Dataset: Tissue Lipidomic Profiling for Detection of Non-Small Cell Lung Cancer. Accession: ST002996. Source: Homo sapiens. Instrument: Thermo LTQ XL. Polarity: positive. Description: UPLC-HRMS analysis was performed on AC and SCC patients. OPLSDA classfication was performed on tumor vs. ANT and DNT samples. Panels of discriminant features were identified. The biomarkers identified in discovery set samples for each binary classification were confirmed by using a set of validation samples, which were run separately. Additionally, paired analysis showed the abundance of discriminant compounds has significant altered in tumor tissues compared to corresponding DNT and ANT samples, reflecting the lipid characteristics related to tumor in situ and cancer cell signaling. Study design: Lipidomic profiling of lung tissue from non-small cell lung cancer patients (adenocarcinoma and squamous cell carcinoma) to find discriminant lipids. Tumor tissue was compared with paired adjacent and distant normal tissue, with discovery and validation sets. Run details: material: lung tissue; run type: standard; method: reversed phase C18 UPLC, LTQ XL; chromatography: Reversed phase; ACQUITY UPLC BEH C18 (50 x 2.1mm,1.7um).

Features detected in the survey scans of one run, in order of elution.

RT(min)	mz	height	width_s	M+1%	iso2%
10.09	70.9343	3.0e3	15	-	-
10.09	283.6385	1.6e3	20	-	-
10.09	326.2696	1.6e3	7	-	-
10.09	62.0591	1.3e3	8	-	-
10.09	412.3771	1.3e3	9	-	-
10.09	1142.2750	1.2e3	9	-	-
10.11	86.0589	3.1e3	25	-	-
10.11	196.1244	1.7e3	17	-	-
10.11	122.0800	1.5e3	11	-	-
10.11	279.0917	1.5e3	7	-	-
10.11	383.4004	1.3e3	8	-	-
10.11	709.5169	1.2e3	7	-	-
10.13	168.1225	3.9e4	8	-	-
10.13	197.3295	6.3e3	3	-	-
10.13	146.0798	3.6e3	8	-	-
10.13	384.3578	2.8e3	23	-	-
10.13	149.0220	2.4e3	26	-	-
10.13	429.4168	2.3e3	13	-	-
10.13	190.1230	2.0e3	13	-	-
10.13	101.1143	1.4e3	13	-	-
10.13	524.6361	1.3e3	11	-	-
10.13	272.2200	1.1e3	8	-	-
10.14	213.0052	1.5e3	8	-	-
10.16	431.4125	2.3e3	20	-	-
10.16	358.3691	2.1e3	20	-	-
10.16	174.1110	1.7e3	19	-	-
10.18	268.0739	4.1e3	25	-	-
10.18	135.0017	2.1e3	47	-	-
10.18	152.9461	1.8e3	19	-	-
10.18	137.0457	1.6e3	21	-	-
10.18	104.1058	1.5e3	9	-	-
10.20	109.0748	2.7e3	16	-	-
10.20	205.0867	2.4e3	14	-	-
10.20	238.0488	1.8e3	22	-	-
10.20	178.1576	1.8e3	4	-	-
10.20	172.1333	1.7e3	24	-	-
10.21	152.0707	6.1e3	5	-	-
10.21	186.0445	5.6e3	5	-	-
10.21	212.1501	3.1e3	21	-	-
10.21	218.1390	3.0e3	13	-	-
